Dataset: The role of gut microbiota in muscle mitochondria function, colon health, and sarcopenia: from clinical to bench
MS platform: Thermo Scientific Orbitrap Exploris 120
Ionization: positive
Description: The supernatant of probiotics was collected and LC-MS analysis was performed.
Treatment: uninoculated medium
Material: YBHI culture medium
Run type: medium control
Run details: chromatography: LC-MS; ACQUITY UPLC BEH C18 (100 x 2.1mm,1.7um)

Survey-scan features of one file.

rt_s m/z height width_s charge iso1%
171 70.1 1.7e6 8 - -
171 102.1 1.7e6 3 - -
171 135.0 1.4e6 5 - -
171 435.2 1.2e6 3 - -
171 365.2 1.1e6 7 1 20
171 75.0 8.3e5 4 - -
171 302.2 8.3e5 3 - -
171 880.5 7.7e5 5 1 46
171 307.0 6.5e5 3 - -
171 182.1 5.0e5 5 - -
171 866.5 3.7e5 4 - -
172 415.3 3.4e6 8 1 20
172 827.4 2.8e6 3 1 53
172 345.2 2.5e6 3 - -
172 171.1 1.3e6 6 - -
172 546.3 1.3e6 4 - -
172 417.2 1.3e6 4 1 34
172 89.5 9.7e5 3 - -
172 478.3 9.5e5 7 - -
172 541.3 9.4e5 3 - -
172 430.3 6.3e5 9 - -
172 87.1 6.2e5 10 - -
172 843.3 5.9e5 6 - -
172 453.3 3.8e5 3 - -
172 642.4 3.3e5 2 - -
172 615.3 3.1e5 6 - -
172 604.3 3.5e6 3 1 27
172 371.2 2.4e6 3 1 19
172 401.3 2.2e6 3 - -
172 272.2 1.7e6 3 - -
172 267.1 1.7e6 6 - -
172 427.2 1.4e6 4 - -
172 288.1 1.2e6 3 - -
172 789.5 8.9e5 3 - -
172 776.5 7.2e5 3 - -
172 289.1 6.7e5 3 - -
172 623.3 5.4e5 4 - -
172 350.1 4.3e5 3 - -
173 441.2 9.8e5 5 - -
173 421.2 8.4e5 7 - -
